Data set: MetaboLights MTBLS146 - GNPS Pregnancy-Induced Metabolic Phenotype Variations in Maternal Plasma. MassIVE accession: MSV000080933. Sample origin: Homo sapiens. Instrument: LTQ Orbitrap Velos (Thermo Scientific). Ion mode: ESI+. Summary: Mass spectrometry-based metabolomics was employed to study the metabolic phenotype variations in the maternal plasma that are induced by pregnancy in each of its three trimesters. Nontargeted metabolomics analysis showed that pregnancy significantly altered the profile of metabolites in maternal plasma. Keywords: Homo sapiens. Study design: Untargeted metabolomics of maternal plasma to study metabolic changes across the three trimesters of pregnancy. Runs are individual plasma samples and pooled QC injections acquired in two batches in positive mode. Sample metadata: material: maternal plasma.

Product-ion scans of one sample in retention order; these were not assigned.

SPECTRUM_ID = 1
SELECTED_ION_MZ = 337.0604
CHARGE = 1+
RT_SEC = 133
Ion m/z,abundance %
132.0728,6
138.0849,7
146.0521,5
160.0834,3
175.0795,26
178.0570,4
203.1004,100
204.0429,70
213.1127,3
217.0928,66
221.1125,12
233.0912,20
235.1389,3
247.1367,98
275.1620,8
279.1266,65
291.1389,14
293.1825,13

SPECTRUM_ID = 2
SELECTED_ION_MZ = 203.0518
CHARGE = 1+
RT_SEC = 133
Ion m/z,abundance %
81.1025,9
83.0428,12
105.0643,5
114.1223,8
129.0651,6
132.1198,5
139.1318,6
143.1262,66
150.0023,9
157.1578,35
159.1862,44
160.1894,23
161.1147,6
172.1325,94
173.1158,4
174.0545,7
175.1112,23
185.1004,100

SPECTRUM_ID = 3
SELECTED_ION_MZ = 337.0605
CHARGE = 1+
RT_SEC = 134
Ion m/z,abundance %
132.0309,7
138.1042,7
146.0142,4
160.0598,4
175.0850,22
178.0279,4
203.1031,100
204.0346,70
217.0985,68
221.1088,12
233.1203,21
247.1382,95
275.1440,7
277.1304,3
279.1402,61
291.1029,16
293.1561,11
319.1741,3

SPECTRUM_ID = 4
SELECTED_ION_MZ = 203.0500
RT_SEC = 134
Ion m/z,abundance %
101.1132,11
115.1543,19
116.1299,51
125.1377,22
130.0729,12
133.0555,54
142.9707,64
146.1177,9
147.0727,7
158.1490,48
159.1625,35
160.1325,13
171.1399,6
172.1501,84
173.0207,9
175.1428,35
185.0987,100
188.1233,16

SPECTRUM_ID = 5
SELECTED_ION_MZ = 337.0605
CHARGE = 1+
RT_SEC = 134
Ion m/z,abundance %
132.0189,7
138.0736,7
146.0600,4
160.0457,4
175.0779,24
177.9922,4
203.0667,100
204.0156,70
217.0704,68
221.0857,11
233.0829,19
235.0625,4
247.1065,95
275.1217,7
277.0891,3
279.1173,67
291.0779,15
293.1345,11

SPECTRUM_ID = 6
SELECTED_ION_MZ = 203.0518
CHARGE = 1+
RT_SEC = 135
Ion m/z,abundance %
83.0400,9
85.0609,10
88.1236,32
113.0736,17
116.1474,100
117.9768,9
126.1181,14
129.1673,22
130.1168,13
133.1541,17
143.0599,99
158.1310,61
159.1200,15
160.2075,39
172.2030,78
175.1526,92
185.1202,94
186.1120,18

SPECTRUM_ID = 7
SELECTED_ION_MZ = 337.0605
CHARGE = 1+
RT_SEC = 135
Ion m/z,abundance %
132.0254,8
138.0799,7
146.0715,5
175.0618,23
178.0934,4
203.0938,100
204.0376,73
213.1825,3
217.0619,65
221.0742,14
233.0720,19
235.1817,4
247.0824,90
275.1362,8
277.0580,3
279.0856,65
291.1057,15
293.1368,12

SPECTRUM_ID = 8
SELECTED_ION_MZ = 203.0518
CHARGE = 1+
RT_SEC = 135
Ion m/z,abundance %
83.1056,5
116.1183,37
118.1260,23
121.0310,4
130.1405,6
143.0173,36
146.1156,6
150.1142,7
157.1262,7
159.1219,10
160.1717,25
161.1460,17
171.1529,6
172.1910,45
173.1284,5
175.0189,24
183.2159,5
185.0939,100

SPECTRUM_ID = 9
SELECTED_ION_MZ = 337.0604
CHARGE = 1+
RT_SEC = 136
Ion m/z,abundance %
132.0549,7
138.0770,6
146.0783,4
160.0953,3
175.0733,22
178.0706,4
203.1032,100
204.0409,66
217.1052,60
221.1077,12
233.1107,19
235.1755,4
247.1194,92
275.1313,7
279.1439,60
291.1338,16
293.1663,11
319.1447,3

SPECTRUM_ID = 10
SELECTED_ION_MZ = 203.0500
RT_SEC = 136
Ion m/z,abundance %
83.0660,10
84.0381,8
113.1194,4
125.1077,10
129.1058,21
132.0173,11
133.1581,25
142.9758,79
149.0423,8
157.1144,8
158.1191,51
158.9621,17
160.0834,25
172.1223,61
175.0439,37
185.1203,100
186.0408,9
188.0320,4

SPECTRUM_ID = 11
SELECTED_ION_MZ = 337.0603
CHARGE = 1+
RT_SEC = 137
Ion m/z,abundance %
132.0413,8
138.0531,7
146.0315,4
160.0767,3
175.0694,23
178.0441,4
203.0806,100
204.0257,74
217.0624,67
221.0868,12
233.1025,20
235.0843,3
247.1149,96
275.1315,7
277.0813,3
279.1290,68
291.0937,15
293.1476,13

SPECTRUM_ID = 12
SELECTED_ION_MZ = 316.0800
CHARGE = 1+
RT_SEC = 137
Ion m/z,abundance %
136.1708,18
138.1724,32
154.0976,23
156.1433,18
163.1987,9
168.1314,6
181.2101,13
183.0911,12
195.1096,20
207.1198,9
211.1242,31
213.1711,9
225.1548,16
239.1557,100
253.1960,33
255.2354,10
258.1500,21
271.1507,34

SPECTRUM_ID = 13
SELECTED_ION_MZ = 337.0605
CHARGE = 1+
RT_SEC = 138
Ion m/z,abundance %
132.0563,8
138.0947,7
146.0965,4
160.1807,3
175.0876,23
178.0765,4
203.1176,100
204.0405,73
217.1121,64
221.1107,12
233.1330,18
235.1435,3
247.1483,94
275.1654,8
279.1347,66
291.1418,17
293.1668,13
319.1835,3

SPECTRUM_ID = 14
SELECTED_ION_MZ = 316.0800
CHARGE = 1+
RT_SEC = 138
Ion m/z,abundance %
136.1585,2
138.1433,5
154.1080,3
156.1082,2
183.0458,2
195.0773,3
211.1232,4
225.1143,2
239.1149,14
253.1503,5
256.2829,6
257.3222,100
258.1393,3
271.1205,5

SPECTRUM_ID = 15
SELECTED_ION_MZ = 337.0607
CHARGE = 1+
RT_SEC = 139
Ion m/z,abundance %
132.0496,7
138.1140,7
146.0476,4
175.0877,24
178.0488,4
203.0971,98
204.0394,71
217.0856,66
221.1011,13
233.0943,19
235.1085,4
247.1157,100
275.1113,7
278.2879,3
279.1029,62
279.8562,4
291.1028,16
293.1638,11

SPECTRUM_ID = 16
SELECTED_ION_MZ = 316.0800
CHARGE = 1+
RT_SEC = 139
Ion m/z,abundance %
138.1785,30
154.1705,21
156.1654,16
168.1591,8
183.1304,10
195.1577,19
199.1174,5
207.1608,8
211.1349,31
213.1787,9
225.1916,14
239.1822,100
240.1472,6
253.2277,32
255.2383,9
258.1477,19
271.1614,33
297.1876,4

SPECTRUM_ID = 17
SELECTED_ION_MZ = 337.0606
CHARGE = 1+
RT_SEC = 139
Ion m/z,abundance %
132.0543,8
138.1315,8
146.0656,5
160.0208,3
175.0816,23
178.0658,4
203.1124,100
204.0360,68
217.0861,63
221.1164,13
233.1161,20
235.0882,3
247.1327,96
275.1303,7
279.1436,64
291.1043,16
293.1183,12
319.0975,3

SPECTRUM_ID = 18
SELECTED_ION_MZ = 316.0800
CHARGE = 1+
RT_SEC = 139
Ion m/z,abundance %
138.1625,33
154.1294,25
156.1506,18
163.1908,10
168.1139,8
183.0852,12
195.1152,20
199.1306,5
207.1438,9
211.1242,30
213.1504,9
225.1404,16
239.1536,100
240.1456,7
253.1890,33
255.1840,10
258.1427,18
271.1658,33

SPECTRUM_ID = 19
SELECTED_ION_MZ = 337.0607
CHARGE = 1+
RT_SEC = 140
Ion m/z,abundance %
132.0525,7
138.1211,7
146.0666,4
160.1591,3
175.0885,22
178.0345,3
203.0901,100
204.0398,69
217.0857,63
221.1089,12
233.1195,20
235.1889,3
247.1339,91
275.1219,8
279.1515,65
291.1336,14
293.1495,12
319.1625,3

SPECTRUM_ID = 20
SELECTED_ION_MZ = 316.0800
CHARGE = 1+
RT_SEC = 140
Ion m/z,abundance %
154.1835,22
156.1751,15
168.1881,7
183.1210,10
195.1694,18
199.1629,5
207.1820,8
211.1692,31
212.1487,3
213.1840,9
225.2077,14
239.2107,100
240.1760,6
253.2504,32
255.1984,10
258.1778,16
271.1813,34
297.1836,4

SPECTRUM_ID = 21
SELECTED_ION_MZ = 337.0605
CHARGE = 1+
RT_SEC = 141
Ion m/z,abundance %
132.0694,7
138.0738,7
146.0554,4
160.0670,3
175.0887,24
178.0318,4
203.1104,100
204.0401,71
217.0858,66
221.0780,12
233.1130,20
235.2159,3
247.1171,90
275.1532,7
279.1328,62
291.1612,15
293.1587,11
319.2565,3

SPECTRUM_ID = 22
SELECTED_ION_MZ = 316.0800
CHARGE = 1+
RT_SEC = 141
Ion m/z,abundance %
138.1722,31
154.1371,20
156.1489,16
163.1804,8
168.1455,7
181.1996,11
183.0800,8
195.1024,16
207.1463,9
211.1011,27
213.1484,8
225.1907,15
239.1452,100
240.1119,6
253.1983,31
255.1730,9
258.1351,15
271.1254,34

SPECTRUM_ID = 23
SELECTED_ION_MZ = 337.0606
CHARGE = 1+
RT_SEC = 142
Ion m/z,abundance %
132.0318,10
138.0705,7
146.0226,4
160.0813,3
175.0522,22
178.0109,4
203.0532,100
203.9947,71
217.0659,64
221.0775,12
233.0628,21
235.1043,4
247.0726,93
275.0827,7
277.0486,3
279.0833,62
291.1115,16
293.1284,11

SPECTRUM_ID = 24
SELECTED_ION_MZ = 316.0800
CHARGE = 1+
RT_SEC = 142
Ion m/z,abundance %
136.1547,18
138.1776,33
154.0861,24
156.1169,16
163.1790,9
168.1040,8
183.0722,14
195.1223,19
207.1082,8
211.1043,32
213.1181,9
225.1386,17
239.1442,100
253.1675,32
255.2034,11
256.2598,40
258.1411,23
271.1286,35

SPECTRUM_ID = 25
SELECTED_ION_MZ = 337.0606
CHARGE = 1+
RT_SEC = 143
Ion m/z,abundance %
132.0331,7
138.1235,8
146.0389,4
160.0755,3
175.0968,23
178.0356,5
203.0999,100
204.0230,68
217.0874,67
221.0867,13
233.0967,20
235.1199,4
247.1217,92
275.1428,8
279.1190,64
291.0955,16
293.1235,12
319.1890,3

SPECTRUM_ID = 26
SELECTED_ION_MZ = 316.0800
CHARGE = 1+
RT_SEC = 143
Ion m/z,abundance %
154.1870,22
156.1896,16
163.2109,9
168.1931,7
183.1604,8
195.1692,17
199.1431,5
207.1776,8
211.1731,29
213.1882,8
225.1971,16
239.1862,100
240.2051,4
253.2269,32
255.2417,9
258.1873,10
271.1895,34
297.2448,6

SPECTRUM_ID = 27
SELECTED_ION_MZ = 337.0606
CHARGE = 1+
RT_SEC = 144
Ion m/z,abundance %
132.0531,8
138.1131,7
146.0800,4
160.1493,4
175.0735,23
178.0579,4
203.1129,100
204.0363,69
213.0727,3
217.0963,62
221.0795,11
233.1138,19
235.1078,3
247.1147,94
275.0817,7
279.1228,65
291.1195,14
293.1755,12

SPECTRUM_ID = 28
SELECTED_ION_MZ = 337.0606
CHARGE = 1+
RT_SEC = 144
Ion m/z,abundance %
132.0480,7
138.1071,7
146.0852,4
160.0928,3
175.0714,22
178.0533,4
203.1188,100
204.0286,68
217.0922,61
221.0951,13
233.0910,20
235.1337,4
247.1117,92
275.1471,7
277.1001,3
279.1394,62
291.1330,16
293.1477,14

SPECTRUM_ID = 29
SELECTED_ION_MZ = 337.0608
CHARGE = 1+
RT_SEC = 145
Ion m/z,abundance %
132.0359,8
138.0759,7
146.0457,4
160.0769,4
175.0544,23
178.0016,3
203.0768,100
203.9995,74
217.0575,68
221.0753,11
233.0494,21
247.0990,98
275.1377,7
277.0944,3
279.1232,64
291.1255,15
293.1276,13
319.0702,3

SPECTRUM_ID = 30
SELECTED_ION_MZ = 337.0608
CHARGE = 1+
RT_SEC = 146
Ion m/z,abundance %
132.0282,8
138.0913,7
146.0532,4
160.0759,3
175.0904,25
178.0730,4
203.0989,100
204.0309,74
217.0933,66
221.1140,13
233.0826,20
235.2073,3
247.1172,93
275.1167,7
277.0988,4
279.1206,65
291.1013,15
293.1689,13

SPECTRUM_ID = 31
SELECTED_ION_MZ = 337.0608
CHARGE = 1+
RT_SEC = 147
Ion m/z,abundance %
132.0737,7
138.1288,7
146.0777,5
160.0734,3
175.1161,23
178.0458,4
203.0996,100
204.0455,73
217.1130,67
221.0898,13
233.0958,21
235.1410,3
247.1072,98
275.1616,8
279.1616,65
291.1365,16
293.1629,13
319.1970,3

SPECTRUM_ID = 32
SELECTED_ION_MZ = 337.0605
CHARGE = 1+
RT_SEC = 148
Ion m/z,abundance %
132.0103,6
138.0782,7
146.1262,4
160.0624,3
175.0605,24
178.0157,5
203.0943,100
204.0223,74
213.0616,3
217.0677,68
221.0645,12
233.0837,20
247.0966,95
275.1090,7
277.0431,3
279.1164,66
291.1142,15
293.1035,12

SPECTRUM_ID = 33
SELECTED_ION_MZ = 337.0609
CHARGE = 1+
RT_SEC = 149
Ion m/z,abundance %
132.0533,8
138.1214,7
146.0741,5
160.1061,4
175.1012,24
178.0232,4
203.1179,100
204.0402,76
217.0861,67
221.1191,13
233.1190,20
235.1304,3
247.1359,98
275.1413,7
277.1656,3
279.1493,68
291.1229,15
293.1730,14

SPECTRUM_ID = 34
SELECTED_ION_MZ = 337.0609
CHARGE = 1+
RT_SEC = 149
Ion m/z,abundance %
132.0383,7
138.0900,7
146.0542,4
175.0847,24
178.0435,4
203.1039,100
204.0228,70
217.0878,66
221.0695,12
233.0999,20
235.1308,4
247.0872,91
247.7627,4
275.1200,6
279.1229,66
291.0815,15
293.1561,11
319.1652,4

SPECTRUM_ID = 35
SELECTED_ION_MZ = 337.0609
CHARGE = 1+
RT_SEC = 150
Ion m/z,abundance %
132.0861,7
138.0875,7
146.0553,5
160.0858,3
175.0804,24
178.0280,4
203.1073,100
204.0393,70
217.0824,65
221.0772,12
233.0949,21
235.1098,3
247.1024,95
275.1101,7
277.0575,3
279.1159,64
291.1278,15
293.1534,12

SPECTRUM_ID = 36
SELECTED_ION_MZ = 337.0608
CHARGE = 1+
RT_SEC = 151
Ion m/z,abundance %
132.0655,7
138.0850,7
146.0780,4
160.0625,3
175.0867,23
178.0458,4
203.1035,100
204.0240,68
217.0947,65
221.0925,11
233.0823,20
235.1023,3
247.1129,94
275.1427,7
277.1343,3
279.1298,68
291.1242,16
293.1783,13

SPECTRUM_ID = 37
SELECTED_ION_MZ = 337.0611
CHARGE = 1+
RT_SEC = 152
Ion m/z,abundance %
132.0141,8
138.0551,7
146.1295,5
175.0576,23
178.0382,5
203.0666,100
204.0016,74
213.0874,3
217.0491,67
221.0623,13
233.0719,21
235.1045,3
247.0955,97
275.1154,7
277.0385,3
279.0897,67
291.0952,16
293.1037,12

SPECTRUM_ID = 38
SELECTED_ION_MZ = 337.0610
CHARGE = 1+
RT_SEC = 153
Ion m/z,abundance %
132.0848,7
138.1013,7
146.0900,4
160.0944,3
175.0952,21
178.1603,4
203.1069,100
204.0468,67
217.0649,61
221.1138,12
233.0945,20
235.1506,3
247.0975,91
275.1413,7
277.0571,3
279.1444,64
291.1487,14
293.1816,11

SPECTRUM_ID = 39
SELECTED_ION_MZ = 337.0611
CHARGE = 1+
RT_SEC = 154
Ion m/z,abundance %
132.0335,8
138.1053,7
146.0573,5
160.0770,4
175.0814,22
178.0356,4
203.0928,100
204.0135,70
217.0971,68
221.0849,12
233.0798,20
235.1003,4
247.1150,96
275.1311,7
277.0960,4
279.1501,64
291.1315,17
293.1488,13

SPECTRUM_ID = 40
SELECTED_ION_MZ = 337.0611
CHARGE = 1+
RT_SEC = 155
Ion m/z,abundance %
132.0606,8
138.0964,6
146.0541,4
160.0335,3
175.1012,23
178.0638,4
203.1233,100
204.0253,70
217.1053,66
221.1252,11
233.0882,21
235.2094,3
247.1204,92
275.1446,7
278.2967,3
279.1454,66
291.1274,15
293.1627,13

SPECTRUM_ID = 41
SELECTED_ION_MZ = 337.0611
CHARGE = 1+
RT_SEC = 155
Ion m/z,abundance %
132.0639,7
138.1087,7
146.0666,4
160.0866,3
175.1025,23
178.0468,4
203.1206,100
204.0315,70
217.0792,66
221.1100,13
233.0829,20
235.1725,4
247.1225,97
275.1308,6
279.1336,64
291.1388,16
293.1489,13
319.1300,4

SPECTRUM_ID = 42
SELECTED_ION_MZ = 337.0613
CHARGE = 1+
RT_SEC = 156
Ion m/z,abundance %
132.0498,8
138.1010,6
146.0701,5
160.1335,4
175.0746,24
178.0663,5
203.1189,100
204.0279,67
217.0754,66
221.0834,12
233.0906,21
235.0734,3
247.1162,95
275.1336,7
279.1405,61
291.1085,15
293.1476,13
319.0755,4

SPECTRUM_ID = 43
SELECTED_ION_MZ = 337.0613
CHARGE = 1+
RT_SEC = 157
Ion m/z,abundance %
132.0472,8
138.1013,7
146.0593,4
160.0739,3
175.0696,24
178.0428,4
203.0957,100
204.0122,70
217.0770,66
221.0887,12
233.0924,19
235.1060,3
247.1063,90
275.1075,7
277.0647,3
279.0941,62
291.0992,15
293.1105,13

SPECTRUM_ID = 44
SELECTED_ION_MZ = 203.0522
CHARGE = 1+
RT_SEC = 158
Ion m/z,abundance %
83.0950,7
116.1347,22
118.1377,19
119.0965,7
125.1530,15
129.0594,15
131.1165,9
133.1193,17
143.0264,23
146.1237,6
150.1071,13
157.1253,26
159.1923,24
160.1676,17
172.1780,39
175.1805,28
185.1036,100
186.1315,9

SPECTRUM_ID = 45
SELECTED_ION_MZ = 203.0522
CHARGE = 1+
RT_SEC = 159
Ion m/z,abundance %
115.1364,19
116.0348,56
125.1534,29
128.1440,10
129.1115,11
131.1259,8
135.1173,14
143.0012,56
150.0085,14
157.1028,59
158.1630,61
159.0561,12
160.1666,27
161.0977,16
172.0510,73
175.0927,42
185.0725,100
186.1526,17

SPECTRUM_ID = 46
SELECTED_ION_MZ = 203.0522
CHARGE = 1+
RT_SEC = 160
Ion m/z,abundance %
72.0700,18
88.1125,28
115.1104,13
116.1164,28
118.0990,46
133.0594,39
143.1027,46
147.1920,16
150.1919,15
157.0230,45
158.1241,44
159.0631,24
160.0096,14
161.1605,43
172.1753,67
175.1988,46
185.0899,100
186.1181,17

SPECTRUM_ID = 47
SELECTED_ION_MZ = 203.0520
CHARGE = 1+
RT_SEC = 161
Ion m/z,abundance %
113.1431,7
118.0623,14
128.9855,5
131.0756,5
135.0947,6
143.1236,36
150.0353,6
153.0873,5
157.1062,16
158.1694,29
159.1645,11
160.2099,17
161.1422,9
171.0686,11
175.1827,27
185.1292,100
186.1060,5
188.1768,8

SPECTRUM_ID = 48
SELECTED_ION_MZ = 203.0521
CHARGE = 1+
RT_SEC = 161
Ion m/z,abundance %
116.1351,36
118.1446,29
125.1647,14
129.1408,9
131.1686,8
135.1150,10
143.1108,26
147.1856,10
150.0738,8
157.1686,25
158.1729,26
159.1716,17
171.1616,11
172.1375,60
174.1593,8
175.1524,25
185.1411,100
186.0866,15

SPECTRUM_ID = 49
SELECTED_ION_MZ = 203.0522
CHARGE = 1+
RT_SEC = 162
Ion m/z,abundance %
88.1249,17
113.0337,11
118.1124,24
129.1368,11
130.1046,10
133.1418,28
143.1470,46
150.1157,18
157.1031,33
158.1603,43
159.0709,21
160.0836,13
171.0640,8
172.1171,44
175.1611,48
185.1155,100
186.1217,9
188.0232,13

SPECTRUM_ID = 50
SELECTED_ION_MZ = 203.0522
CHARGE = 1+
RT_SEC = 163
Ion m/z,abundance %
83.0471,6
100.0539,20
110.1242,7
116.0722,20
118.0088,24
129.1696,14
143.0440,25
150.1103,7
156.9435,23
158.0981,31
159.1074,9
160.0258,11
161.1109,11
167.1221,11
171.0164,8
172.1663,42
175.1549,28
185.0561,100

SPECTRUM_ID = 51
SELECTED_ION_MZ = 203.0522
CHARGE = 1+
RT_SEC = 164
Ion m/z,abundance %
113.0768,8
116.0622,30
118.0676,17
129.0744,7
130.1479,10
131.0847,8
133.1664,20
143.0688,45
147.0442,12
149.9438,14
157.0588,28
158.1558,33
159.0622,15
159.9844,18
171.0861,7
172.2053,29
175.0641,29
185.0306,100

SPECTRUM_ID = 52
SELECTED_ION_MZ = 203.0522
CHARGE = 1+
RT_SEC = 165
Ion m/z,abundance %
88.0627,16
116.0741,32
118.1207,17
129.1358,18
131.0888,18
133.0992,32
143.1790,60
147.0492,17
150.0921,20
157.0313,31
159.1232,21
160.0644,17
161.1965,17
171.1752,13
172.1134,27
175.1219,33
185.1177,100
186.1286,22

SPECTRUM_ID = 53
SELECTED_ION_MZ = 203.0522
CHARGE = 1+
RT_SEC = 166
Ion m/z,abundance %
115.1535,15
118.1356,12
121.1612,7
129.1277,12
131.1373,11
133.1414,17
143.0435,27
150.1388,16
157.0978,28
159.0365,9
161.1760,14
171.1636,13
172.1562,31
175.1057,26
183.0719,4
185.0668,100
186.0450,15
188.1192,4

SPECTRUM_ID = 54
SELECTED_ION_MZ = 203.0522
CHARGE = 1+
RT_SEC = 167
Ion m/z,abundance %
88.0861,14
105.0808,7
115.1338,11
116.1487,24
131.1550,11
133.1307,14
143.1608,28
144.1329,8
157.1299,24
158.1020,38
159.1037,24
160.1689,12
161.1478,11
171.1602,12
172.1850,28
175.0793,27
185.0912,100
186.2026,11

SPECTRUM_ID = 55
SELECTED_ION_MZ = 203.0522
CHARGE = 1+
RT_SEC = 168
Ion m/z,abundance %
116.1549,17
117.9235,28
119.0305,10
125.1592,15
129.1457,8
143.0433,38
150.1044,8
157.0983,22
158.1625,34
159.1366,23
161.1641,9
167.1855,15
171.0844,23
172.0716,31
175.1970,40
185.1309,100
186.1370,22
188.0563,7

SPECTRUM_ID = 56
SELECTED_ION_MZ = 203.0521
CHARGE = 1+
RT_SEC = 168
Ion m/z,abundance %
100.0928,66
118.0505,20
121.1419,13
125.1259,25
126.1684,13
129.1036,31
133.0924,20
143.0763,45
147.1725,14
157.0890,45
158.1722,27
159.0538,24
161.2016,23
171.1041,14
172.1081,23
175.1422,34
185.0731,100
186.0634,22

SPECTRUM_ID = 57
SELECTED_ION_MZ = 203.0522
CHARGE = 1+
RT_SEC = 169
Ion m/z,abundance %
115.1250,8
116.1519,30
118.0931,15
121.1615,7
126.1276,13
131.1348,7
143.1228,37
147.1843,6
150.1594,16
157.0735,29
158.1413,17
159.0895,22
161.1917,18
171.0602,12
172.1643,28
175.1030,30
185.1096,100
186.1143,8

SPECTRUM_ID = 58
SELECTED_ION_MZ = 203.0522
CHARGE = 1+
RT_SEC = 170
Ion m/z,abundance %
113.0745,10
116.1282,24
118.1028,13
126.1455,18
131.1466,8
143.0101,21
147.1899,11
150.1122,12
157.0842,26
158.1685,23
159.1466,12
160.0941,8
161.1891,14
171.1097,9
172.1777,31
175.1240,24
185.1148,100
186.2199,14

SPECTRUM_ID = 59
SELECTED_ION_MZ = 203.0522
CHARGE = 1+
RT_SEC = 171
Ion m/z,abundance %
100.0797,33
116.0815,22
118.1329,15
125.1344,13
126.1094,15
129.1430,21
133.1044,14
143.1059,25
147.1709,17
157.0192,24
158.0983,19
159.0363,16
160.1821,17
161.1077,14
172.1044,26
175.0792,16
185.0943,100
186.0085,14

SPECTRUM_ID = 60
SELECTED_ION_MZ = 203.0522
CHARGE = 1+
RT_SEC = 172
Ion m/z,abundance %
116.1367,15
118.0676,13
126.0894,23
129.1581,16
133.1681,21
143.0803,20
145.1443,8
150.1812,8
156.9858,25
158.0864,21
159.1125,14
160.1578,12
161.1905,16
171.2010,9
172.1734,23
175.0708,26
185.1400,100
186.0704,14

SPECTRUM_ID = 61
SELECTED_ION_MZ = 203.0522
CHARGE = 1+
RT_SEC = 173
Ion m/z,abundance %
100.0507,43
115.1107,9
116.1194,17
118.1363,14
121.1541,8
126.0979,14
133.0610,20
143.0774,29
147.1685,8
150.0928,12
156.9792,34
158.1534,29
159.0957,13
161.1659,19
172.1167,23
175.0358,36
185.0774,100
186.0790,12

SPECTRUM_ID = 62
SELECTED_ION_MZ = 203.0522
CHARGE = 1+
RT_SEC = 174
Ion m/z,abundance %
100.1382,48
116.0423,26
118.1370,12
126.1694,21
131.0942,9
133.0974,19
143.1062,30
147.1555,17
150.0784,10
157.0984,24
158.1476,24
159.0978,15
160.1131,12
161.1483,10
172.1696,17
175.1286,33
185.0255,100
186.0320,18

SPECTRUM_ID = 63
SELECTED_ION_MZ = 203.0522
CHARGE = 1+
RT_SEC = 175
Ion m/z,abundance %
88.1045,10
116.0646,24
125.1257,19
126.1254,17
129.1463,9
131.1239,7
134.9984,6
142.9913,28
147.1190,10
157.0495,23
158.1458,16
159.0780,11
160.1782,6
161.1052,8
172.1180,21
175.0208,28
185.1406,100
186.0433,7

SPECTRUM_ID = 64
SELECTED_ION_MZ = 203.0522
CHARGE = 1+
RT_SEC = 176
Ion m/z,abundance %
88.0908,10
116.1497,28
118.0198,11
126.1591,12
129.1455,12
131.0328,10
133.1528,14
143.1326,43
147.1170,18
157.0818,33
158.1657,24
159.0725,12
160.1586,10
161.1220,13
172.1072,39
175.1364,24
185.0271,100
186.0289,20

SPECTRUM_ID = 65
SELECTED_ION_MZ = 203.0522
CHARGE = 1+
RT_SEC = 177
Ion m/z,abundance %
115.1554,9
116.1484,21
118.1273,15
121.1038,12
125.0943,20
133.1128,20
143.0466,27
147.1236,12
150.0437,8
157.0573,28
158.1539,22
159.0549,15
160.1263,15
161.1309,10
172.1353,34
175.1255,39
185.0807,100
186.1084,15

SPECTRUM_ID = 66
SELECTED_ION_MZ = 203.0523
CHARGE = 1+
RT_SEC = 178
Ion m/z,abundance %
116.1499,14
118.0838,15
126.0790,18
129.1434,8
131.1568,12
133.1031,19
143.1015,30
150.0588,10
157.0121,37
158.2024,14
159.1748,17
160.1084,11
161.1952,16
171.0971,10
172.1183,17
175.1140,20
185.1307,100
186.1548,7

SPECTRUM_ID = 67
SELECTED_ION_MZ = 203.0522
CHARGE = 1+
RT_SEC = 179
Ion m/z,abundance %
115.1553,9
116.1212,16
118.0668,10
126.1226,19
131.1282,4
135.0306,4
143.1145,23
147.1858,11
150.0542,6
157.0061,29
159.1764,12
160.1924,14
161.1378,12
171.1500,5
172.1010,22
175.0624,22
185.0963,100
186.1333,10

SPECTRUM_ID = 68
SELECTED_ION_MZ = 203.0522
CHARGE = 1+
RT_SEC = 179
Ion m/z,abundance %
100.1002,39
119.1623,5
126.1266,13
129.1553,11
131.0715,11
135.1755,11
143.1466,41
147.1692,10
150.0743,11
157.0449,39
159.1024,23
160.1534,16
161.1100,18
171.0762,6
172.2082,34
175.0672,37
185.0943,100
186.1086,17

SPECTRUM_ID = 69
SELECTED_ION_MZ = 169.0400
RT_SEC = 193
Ion m/z,abundance %
109.1274,5
123.1339,8
125.1247,7
126.0329,8
127.0773,4
133.1454,3
137.0694,6
141.0786,100
142.0195,3
151.0616,37
152.0347,52

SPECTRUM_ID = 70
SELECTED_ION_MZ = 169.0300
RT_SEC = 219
Ion m/z,abundance %
109.1320,4
123.1092,6
125.0761,4
126.0525,7
127.0937,5
137.0038,3
141.0298,100
141.9781,3
151.0379,16
151.9751,38

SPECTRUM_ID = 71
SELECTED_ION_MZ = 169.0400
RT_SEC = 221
Ion m/z,abundance %
109.0918,5
111.1479,4
125.0529,9
126.0468,8
127.0438,7
133.1716,3
136.9416,7
141.0712,100
141.9994,4
150.0605,3
151.0638,29
152.0177,41

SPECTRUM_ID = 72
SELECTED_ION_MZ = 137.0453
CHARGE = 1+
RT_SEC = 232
Ion m/z,abundance %
57.0596,2
67.0908,2
81.0698,14
91.1187,21
93.0760,17
107.1279,3
109.1056,46
118.9979,100
120.0796,17

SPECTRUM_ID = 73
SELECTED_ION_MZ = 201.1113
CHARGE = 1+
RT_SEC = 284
Ion m/z,abundance %
101.1334,4
111.0834,30
129.0632,97
147.1005,8
154.9838,4
157.0240,4
165.1446,4
168.9934,4
173.0653,3
183.1115,100

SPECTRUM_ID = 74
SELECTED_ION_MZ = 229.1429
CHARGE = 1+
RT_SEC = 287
Ion m/z,abundance %
111.1200,7
129.1006,36
141.1508,5
142.1758,4
147.1047,41
193.1414,14
211.1391,100
